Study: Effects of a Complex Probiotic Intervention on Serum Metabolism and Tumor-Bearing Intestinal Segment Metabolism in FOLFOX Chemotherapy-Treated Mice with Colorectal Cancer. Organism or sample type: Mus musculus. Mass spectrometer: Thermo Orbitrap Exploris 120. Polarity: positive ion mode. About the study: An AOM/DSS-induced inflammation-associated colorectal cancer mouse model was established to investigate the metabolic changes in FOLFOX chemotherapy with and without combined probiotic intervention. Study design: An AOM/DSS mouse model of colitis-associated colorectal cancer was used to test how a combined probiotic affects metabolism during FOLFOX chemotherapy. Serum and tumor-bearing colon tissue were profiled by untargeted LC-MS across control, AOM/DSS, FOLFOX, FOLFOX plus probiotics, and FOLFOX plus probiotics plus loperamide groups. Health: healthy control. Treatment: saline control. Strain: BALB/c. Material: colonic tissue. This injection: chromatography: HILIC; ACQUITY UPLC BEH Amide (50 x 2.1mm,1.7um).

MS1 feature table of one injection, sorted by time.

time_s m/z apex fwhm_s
24 327.231 6.9e5 3
24 205.060 6.8e5 9
24 408.195 6.3e5 3
24 157.076 4.2e5 5
24 129.102 3.6e5 11
24 301.216 3.5e5 11
24 199.086 3.5e5 3
24 187.050 3.0e5 5
24 303.231 2.6e6 3
24 254.196 2.1e6 3
24 311.206 2.0e6 3
24 311.233 1.9e6 3
24 247.094 1.7e6 3
24 226.165 1.2e6 6
24 383.290 1.1e6 3
24 165.112 9.5e5 3
24 288.192 5.9e5 4
24 229.154 5.8e5 3
24 187.094 5.2e5 3
24 337.237 4.7e5 5
25 577.519 3.8e6 2
25 372.293 3.1e6 3
25 304.300 2.9e6 7
25 435.287 2.5e6 2
25 771.514 2.3e6 4
25 288.290 2.1e6 3
25 368.261 1.9e6 3
25 279.231 1.4e6 3
25 251.106 1.1e6 3
25 150.055 9.8e5 5
25 291.121 8.7e5 3
25 382.295 7.8e5 2
25 343.226 7.1e5 6
25 298.185 6.9e5 3
25 314.181 6.8e5 3
25 182.081 5.2e5 5
25 496.420 2.8e5 11
25 275.147 1.3e6 3
25 256.264 7.9e5 3
25 667.478 7.7e5 3
25 74.060 7.7e5 5
25 297.191 7.3e5 3
25 556.529 7.2e5 4
25 368.352 6.6e5 5
25 354.264 5.8e5 3
25 540.447 3.2e5 9
25 313.274 3.1e5 3
25 449.266 2.3e5 5
26 796.583 2.2e6 3
26 778.573 1.6e6 3
26 792.549 1.0e6 3
26 89.071 7.0e5 4
26 359.219 6.3e5 3
26 781.593 6.0e5 2
26 383.219 5.4e5 4
26 358.243 3.5e5 5
26 741.525 2.4e5 5
27 279.137 3.5e6 3
27 768.553 3.2e6 6
27 301.119 3.0e6 3
27 149.074 2.6e6 4
27 124.052 2.4e6 3
27 246.242 2.3e6 3
27 700.571 1.8e6 2
27 283.128 1.7e6 3
27 314.207 1.4e6 5
27 286.310 1.3e6 3
27 317.093 1.1e6 2
27 89.060 1.0e6 5
27 334.142 8.4e5 3
27 342.336 7.2e5 6
27 218.092 6.7e5 4
27 80.049 6.1e5 3
27 394.258 5.8e5 5
27 537.259 5.2e5 3
27 346.331 4.8e5 3
27 747.531 4.4e5 3
27 726.022 4.1e5 3
27 399.214 3.9e5 3
27 395.108 3.8e5 5
27 214.180 3.2e5 3
27 366.336 2.9e5 5
27 224.076 2.2e5 3
27 363.082 3.4e6 4
27 559.350 2.3e6 3
27 173.078 2.0e6 3
27 482.360 2.0e6 5
27 279.096 1.1e6 2
27 168.123 1.0e6 3
27 744.552 1.0e6 10
27 439.319 9.2e5 3
27 260.160 8.2e5 9
27 133.086 7.7e5 5
27 304.186 7.1e5 6
27 422.289 6.7e5 7
27 189.052 5.3e5 3
27 336.167 4.8e5 3
27 475.259 4.2e5 4
27 308.160 3.4e5 3
27 510.391 2.8e5 3
27 285.098 2.6e5 5
28 321.131 2.2e6 3
28 305.157 2.1e6 3
28 533.335 1.9e6 3
28 433.269 8.3e5 5
28 318.148 7.7e5 5
28 102.055 6.3e5 3
28 484.377 4.5e5 4
28 770.048 4.1e5 3
28 401.283 2.9e5 5
28 449.242 2.9e5 3
28 187.144 2.3e5 4
29 456.345 1.8e6 5
29 328.321 8.7e5 5
29 156.102 6.2e5 4
29 349.208 6.2e5 3
29 325.215 5.1e5 7
29 238.165 4.4e5 3
29 286.139 4.1e5 4
29 355.207 3.2e5 3
29 397.271 2.8e5 3
29 571.372 2.6e5 3
29 290.269 3.3e6 3
29 370.258 2.4e6 7
29 235.107 1.9e6 3
29 218.211 1.5e6 4
29 130.086 1.4e6 4
29 317.211 1.4e6 7
29 246.152 1.4e6 4
29 375.214 1.3e6 5
29 513.317 9.8e5 4
29 391.188 9.1e5 5
29 214.155 8.8e5 3
29 235.128 8.1e5 5
29 304.150 5.2e5 3
29 280.165 5.1e5 3
29 290.171 4.9e5 6
29 323.069 4.7e5 3
29 250.956 4.2e5 4
29 494.565 3.2e5 3
29 113.071 2.8e5 4
29 88.050 2.8e5 6
29 396.274 2.8e5 7
29 185.164 2.7e5 3
30 398.290 3.6e6 6
30 327.201 2.3e6 5
30 274.176 2.3e6 5
30 335.221 1.9e6 6
30 162.055 1.4e6 4
30 380.279 1.1e6 4
30 365.157 8.7e5 5
30 227.175 8.0e5 4
30 352.248 6.9e5 5
30 349.183 5.2e5 4
30 155.081 5.1e5 4
30 149.071 5.0e5 9
30 229.154 4.8e5 5
30 581.239 4.6e5 5
30 337.085 4.3e5 4
30 400.307 3.4e5 4
30 234.982 3.2e5 3
30 372.274 2.5e5 5
31 298.274 2.3e6 4
31 86.060 2.0e6 3
31 205.118 1.7e6 9
31 88.112 1.6e6 9
31 280.263 1.1e6 5
31 129.066 4.2e5 7
31 163.123 3.4e5 4
31 299.200 3.2e5 7
31 130.159 3.0e5 9
31 183.061 2.5e5 9
31 353.232 1.4e6 6
31 184.133 1.1e6 11
31 181.028 8.5e5 11
31 409.183 7.9e5 5
31 371.227 7.4e5 5
31 110.071 6.7e5 7
31 416.285 5.5e5 5
31 350.087 5.1e5 3
31 292.132 4.8e5 7
31 140.118 4.5e5 7
31 320.269 4.3e5 4
31 296.135 3.8e5 4
31 393.209 3.8e5 4
31 424.306 3.1e5 6
31 364.186 3.0e5 5
31 104.992 2.8e5 8
31 137.046 2.8e5 5
31 81.045 2.7e5 5
32 165.051 1.4e6 10
32 426.321 8.6e5 3
32 140.002 6.9e5 11
32 698.556 6.5e5 3
32 246.144 3.1e5 3
32 809.653 3.1e5 5
32 114.091 2.6e5 5
33 811.666 3.3e6 6
33 813.682 3.3e6 7
33 145.097 2.8e6 3
